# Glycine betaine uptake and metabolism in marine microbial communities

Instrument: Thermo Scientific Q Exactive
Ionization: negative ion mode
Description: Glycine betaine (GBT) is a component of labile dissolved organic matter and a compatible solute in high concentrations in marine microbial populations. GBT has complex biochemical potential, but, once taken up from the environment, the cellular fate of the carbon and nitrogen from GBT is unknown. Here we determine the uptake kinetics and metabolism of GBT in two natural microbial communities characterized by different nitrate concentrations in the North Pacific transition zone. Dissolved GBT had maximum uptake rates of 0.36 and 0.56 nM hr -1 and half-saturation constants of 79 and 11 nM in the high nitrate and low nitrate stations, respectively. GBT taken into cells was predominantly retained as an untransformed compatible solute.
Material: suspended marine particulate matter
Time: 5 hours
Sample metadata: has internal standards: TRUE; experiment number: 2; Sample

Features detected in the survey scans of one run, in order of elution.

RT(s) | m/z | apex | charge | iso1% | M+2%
1123 | 61.0043 | 3.0e5 | - | - | -
1123 | 89.0233 | 1.2e5 | - | - | -
1123 | 199.1699 | 1.2e5 | - | - | -
1124 | 175.0619 | 5.9e5 | - | - | -
1124 | 187.0621 | 5.3e5 | - | - | -
1124 | 186.0780 | 4.8e5 | - | - | -
1124 | 99.0189 | 4.4e5 | - | - | -
1124 | 198.0781 | 4.4e5 | - | - | -
1124 | 189.0777 | 4.2e5 | - | - | -
1124 | 125.0346 | 4.0e5 | - | - | -
1124 | 138.0299 | 3.5e5 | - | - | -
1124 | 164.0457 | 2.6e5 | - | - | -
1124 | 179.0568 | 2.3e5 | - | - | -
1124 | 185.0826 | 2.2e5 | - | - | -
1124 | 203.0935 | 1.7e5 | - | - | -
1125 | 123.9010 | 1.6e5 | - | - | -
1125 | 100.0029 | 1.3e5 | - | - | -
1126 | 61.0269 | 2.8e5 | - | - | -
1126 | 60.9735 | 1.5e5 | - | - | -
1127 | 166.0536 | 1.2e5 | - | - | -
1128 | 272.9246 | 1.4e5 | - | - | -
1129 | 108.0192 | 7.4e5 | - | - | -
1129 | 99.0189 | 6.3e5 | - | - | -
1129 | 97.0396 | 5.8e5 | - | - | -
1129 | 152.0457 | 4.5e5 | - | - | -
1129 | 283.2645 | 2.5e5 | - | - | -
1129 | 201.0779 | 2.2e5 | - | - | -
1129 | 191.0570 | 2.0e5 | - | - | -
1129 | 178.0616 | 1.7e5 | - | - | -
1129 | 164.0824 | 1.5e5 | - | - | -
1129 | 61.0168 | 5.6e5 | - | - | -
1129 | 339.9047 | 1.7e5 | - | - | -
1130 | 222.9147 | 1.4e5 | - | - | -
1132 | 118.0400 | 7.1e5 | - | - | -
1132 | 171.0669 | 6.9e5 | - | - | -
1132 | 173.0462 | 3.6e5 | - | - | -
1132 | 210.0782 | 1.9e5 | - | - | -
1133 | 121.0509 | 7.6e5 | - | - | -
1133 | 175.0619 | 6.6e5 | - | - | -
1133 | 90.0086 | 6.2e5 | - | - | -
1133 | 202.0731 | 3.9e5 | - | - | -
1133 | 119.0241 | 3.4e5 | - | - | -
1133 | 116.0244 | 2.9e5 | - | - | -
1133 | 89.0133 | 2.8e5 | - | - | -
1133 | 133.0398 | 2.7e5 | - | - | -
1133 | 61.0060 | 1.9e5 | - | - | -
1133 | 249.9704 | 1.3e5 | - | - | -
1133 | 248.9224 | 1.2e5 | - | - | -
1134 | 256.9111 | 1.4e5 | - | - | -
1135 | 60.8696 | 7.6e5 | - | - | -
1135 | 88.0025 | 1.6e5 | - | - | -
1136 | 60.9747 | 2.0e5 | - | - | -
1136 | 102.0549 | 1.3e5 | - | - | -
1137 | 129.0301 | 8.1e4 | - | - | -
1138 | 115.0139 | 9.0e4 | - | - | -
1140 | 60.9823 | 7.4e5 | - | - | -
1140 | 96.0556 | 1.7e5 | - | - | -
1140 | 171.1383 | 1.6e5 | - | - | -
1141 | 117.0189 | 1.5e5 | - | - | -
1143 | 227.9969 | 2.0e5 | - | - | -
1143 | 72.9919 | 1.7e5 | - | - | -
1143 | 129.0911 | 1.6e5 | - | - | -
1143 | 61.0091 | 1.5e5 | - | - | -
1143 | 134.0714 | 1.4e5 | - | - | -
1144 | 60.8696 | 5.9e5 | - | - | -
1144 | 61.0271 | 3.6e5 | - | - | -
1145 | 80.0106 | 1.6e5 | - | - | -
1146 | 150.0301 | 1.4e5 | - | - | -
1147 | 227.9925 | 1.5e5 | - | - | -
1149 | 61.0166 | 7.5e5 | - | - | -
1150 | 61.0173 | 7.5e5 | - | - | -
1151 | 190.9744 | 2.0e5 | - | - | -
1151 | 135.9442 | 1.5e5 | - | - | -
1151 | 134.9810 | 1.5e5 | - | - | -
1151 | 249.9703 | 1.3e5 | - | - | -
1151 | 244.9034 | 1.0e5 | - | - | -
1151 | 198.9556 | 9.5e4 | - | - | -
1152 | 157.0115 | 1.2e5 | - | - | -
1154 | 60.8696 | 6.4e5 | - | - | -
1154 | 89.0232 | 1.3e5 | - | - | -
1154 | 138.0188 | 1.3e5 | - | - | -
1155 | 134.0350 | 7.2e5 | - | - | -
1155 | 150.0665 | 6.3e5 | - | - | -
1155 | 144.0559 | 3.4e5 | - | - | -
1155 | 125.0347 | 3.3e5 | - | - | -
1155 | 135.0554 | 2.1e5 | - | - | -
1155 | 161.0826 | 2.0e5 | - | - | -
1155 | 184.0623 | 2.0e5 | - | - | -
1155 | 84.0191 | 1.7e5 | - | - | -
1155 | 191.0935 | 1.1e5 | - | - | -
1156 | 203.9286 | 1.2e5 | - | - | -
1157 | 63.9995 | 2.3e5 | - | - | -
1157 | 256.9469 | 1.3e5 | - | - | -
1157 | 80.0105 | 1.3e5 | - | - | -
1157 | 339.9047 | 1.2e5 | - | - | -
1158 | 188.9539 | 2.2e5 | - | - | -
1158 | 147.0191 | 9.5e4 | - | - | -
1159 | 272.9245 | 2.3e5 | - | - | -
1159 | 232.9241 | 1.2e5 | - | - | -
1160 | 101.0233 | 1.7e5 | - | - | -
